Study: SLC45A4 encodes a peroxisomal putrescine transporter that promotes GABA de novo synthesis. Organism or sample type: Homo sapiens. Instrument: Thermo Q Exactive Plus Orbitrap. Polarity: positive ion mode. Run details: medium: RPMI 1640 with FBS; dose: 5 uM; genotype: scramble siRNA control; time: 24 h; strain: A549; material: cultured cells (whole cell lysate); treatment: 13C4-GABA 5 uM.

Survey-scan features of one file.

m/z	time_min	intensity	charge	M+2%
310.862	3.15	5.7e4	-	-
200.962	3.15	5.5e4	-	-
324.842	3.15	5.3e4	-	-
274.951	3.15	5.2e4	-	-
268.881	3.15	4.9e4	-	-
229.199	3.15	4.4e4	-	-
82.945	3.15	4.3e4	-	-
276.948	3.15	4.2e4	-	-
328.836	3.15	3.9e4	-	-
157.938	3.15	3.4e4	-	-
218.936	3.15	3.2e4	-	-
222.112	3.15	3.1e4	-	-
290.928	3.15	1.6e5	1	64
211.984	3.15	1.6e5	-	-
198.965	3.15	6.9e4	-	-
308.865	3.15	4.5e4	-	-
252.903	3.15	4.0e4	-	-
271.092	3.15	3.7e4	-	-
209.987	3.16	2.5e5	-	-
80.948	3.16	1.2e5	-	-
154.980	3.16	5.9e4	-	-
718.020	3.16	5.0e4	-	-
250.906	3.16	3.4e4	-	-
312.859	3.16	3.2e4	-	-
168.960	3.17	2.6e5	-	-
132.984	3.17	5.8e4	-	-
720.017	3.17	4.1e4	-	-
716.023	3.17	3.7e4	-	-
158.981	3.17	2.7e5	-	-
170.957	3.17	1.8e5	-	-
174.010	3.17	4.2e4	-	-
115.957	3.18	1.6e5	-	-
176.991	3.18	4.2e4	-	-
186.971	3.18	4.6e4	-	-
247.092	3.19	3.3e4	-	-
88.113	3.20	1.3e5	-	-
188.968	3.22	3.1e4	-	-
121.148	3.23	5.4e4	-	-
154.645	3.25	9.0e4	-	-
179.040	3.28	6.0e4	-	-
158.096	3.28	4.3e4	-	-
710.069	3.28	4.0e4	-	-
553.058	3.28	4.0e4	-	-
340.046	3.29	2.0e5	-	-
285.046	3.29	6.2e4	-	-
444.056	3.29	6.2e4	-	-
391.053	3.29	4.2e4	-	-
448.050	3.29	4.0e4	-	-
551.060	3.29	3.2e4	-	-
338.049	3.30	2.4e5	-	-
336.052	3.30	1.2e5	-	-
707.074	3.30	1.0e5	-	-
446.053	3.30	6.9e4	-	-
721.053	3.30	6.0e4	-	-
554.056	3.30	4.7e4	1	-
177.043	3.30	6.6e4	-	-
393.050	3.30	4.9e4	-	-
283.049	3.30	3.8e4	-	-
342.044	3.32	7.8e4	-	-
552.059	3.32	4.2e4	-	-
287.043	3.34	4.0e4	-	-
216.097	3.39	3.9e4	-	-
152.116	3.39	3.6e4	-	-
174.994	3.40	1.1e5	-	-
184.030	3.49	3.1e4	-	-
200.008	3.50	2.0e5	-	-
194.009	3.52	1.2e5	-	-
273.167	3.54	7.0e4	-	-
157.987	3.54	4.0e4	-	-
320.341	3.54	3.6e4	-	-
716.022	3.55	3.8e4	-	-
199.013	3.56	4.4e4	-	-
196.007	3.56	9.3e4	-	-
82.945	3.56	3.5e4	-	-
117.955	3.57	5.0e4	-	-
718.020	3.57	3.4e4	-	-
720.017	3.58	3.4e4	-	-
152.983	3.59	7.6e4	-	-
200.962	3.59	5.3e4	-	-
172.097	3.61	5.2e4	-	-
578.904	3.61	2.1e5	-	-
552.909	3.61	2.0e5	-	-
214.987	3.61	1.7e5	-	-
569.936	3.61	9.9e4	-	-
535.882	3.61	7.6e4	-	-
198.965	3.61	7.3e4	-	-
245.995	3.61	5.2e4	-	-
256.014	3.61	4.3e4	-	-
576.909	3.61	3.4e4	-	-
308.865	3.62	3.9e4	-	-
213.981	3.62	3.2e4	-	-
266.884	3.63	7.0e4	-	-
252.903	3.63	4.1e4	-	-
312.859	3.63	3.2e4	-	-
268.880	3.63	5.2e4	-	-
310.862	3.63	4.8e4	-	-
250.906	3.63	3.4e4	-	-
293.930	3.63	3.2e4	-	-
305.906	3.63	3.1e4	-	-
290.928	3.64	1.4e5	1	-
326.839	3.64	5.0e4	-	-
324.842	3.64	4.0e4	-	-
532.160	3.64	3.4e4	-	-
338.341	3.64	1.7e5	1	-
274.951	3.64	5.3e4	-	-
180.950	3.64	3.7e4	-	-
216.939	3.65	1.4e5	-	-
229.199	3.65	4.4e4	-	-
198.185	3.66	5.9e4	-	-
358.200	3.66	3.7e4	-	-
309.857	3.66	3.4e4	-	-
188.092	3.66	3.3e4	-	-
222.112	3.66	3.2e4	-	-
173.916	3.66	2.0e5	-	-
211.096	3.66	6.2e4	-	-
251.046	3.66	3.9e4	-	-
134.081	3.66	3.3e4	-	-
226.180	3.67	2.1e5	-	-
80.948	3.67	9.4e4	-	-
170.117	3.67	5.6e4	-	-
111.055	3.67	3.4e4	-	-
233.871	3.68	7.1e4	-	-
203.091	3.68	5.1e4	-	-
216.945	3.68	4.6e4	-	-
167.106	3.68	4.3e4	-	-
262.927	3.68	3.5e4	-	-
172.955	3.68	3.3e4	-	-
175.913	3.68	1.3e5	-	-
292.925	3.68	9.2e4	-	-
221.900	3.68	5.2e4	-	-
174.957	3.68	3.5e4	-	-
204.968	3.69	1.0e5	-	-
190.848	3.69	4.6e4	-	-
276.948	3.69	4.1e4	-	-
223.897	3.69	3.5e4	-	-
194.153	3.69	3.3e4	-	-
286.201	3.69	3.1e4	-	-
214.942	3.69	2.0e5	-	-
231.874	3.69	7.5e4	-	-
316.969	3.69	6.2e4	-	-
200.128	3.69	6.0e4	-	-
168.102	3.69	5.3e4	-	-
173.128	3.69	3.9e4	-	-
115.075	3.69	3.7e4	-	-
227.183	3.69	3.5e4	-	-
182.947	3.69	3.1e4	-	-
314.972	3.70	1.8e5	-	-
333.152	3.70	5.3e4	-	-
192.845	3.70	4.6e4	-	-
307.860	3.70	3.5e4	-	-
155.106	3.70	3.3e4	-	-
218.942	3.70	3.2e4	-	-
159.091	3.71	2.1e5	-	-
298.995	3.71	8.9e4	-	-
273.946	3.71	7.6e4	-	-
401.206	3.71	4.1e4	-	-
206.965	3.71	3.7e4	-	-
184.133	3.71	3.2e4	-	-
110.060	3.71	4.5e4	-	-
199.957	3.72	5.7e4	-	-
153.090	3.72	3.9e4	-	-
140.037	3.72	2.1e5	-	-
272.079	3.72	1.6e5	-	-
188.070	3.72	8.7e4	-	-
271.060	3.73	4.0e4	-	-
412.070	3.74	6.8e4	-	-
404.957	3.74	4.1e4	-	-
215.125	3.74	1.1e5	-	-
206.100	3.74	3.4e4	-	-
331.129	3.75	2.8e5	1	-
185.164	3.75	4.2e4	-	-
371.043	3.75	7.5e4	1	-
419.274	3.77	1.1e5	-	-
311.031	3.77	4.1e4	-	-
297.935	3.77	4.3e4	-	-
182.009	3.79	3.4e4	-	-
579.907	3.79	3.3e4	-	-
331.905	3.80	4.4e4	-	-
238.987	3.80	4.9e4	-	-
300.992	3.80	3.6e4	-	-
556.908	3.81	3.7e4	-	-
202.994	3.84	8.7e4	-	-
223.096	3.84	3.5e4	-	-
444.379	3.85	8.6e4	-	-
197.960	3.88	1.7e5	-	-
239.088	3.88	3.1e4	-	-
167.089	3.90	1.3e5	-	-
112.979	3.90	4.4e4	-	-
133.101	3.90	3.3e4	-	-
175.001	3.91	8.1e4	-	-
116.986	3.91	3.2e4	-	-
120.081	3.92	2.7e5	-	-
256.984	3.92	5.7e4	-	-
272.962	3.92	3.4e4	-	-
139.988	3.93	6.7e4	-	-
260.044	3.93	4.0e4	-	-
264.054	3.94	5.8e4	-	-
202.000	3.96	3.5e4	-	-
176.996	3.96	3.4e4	-	-
199.135	3.97	1.6e5	-	-
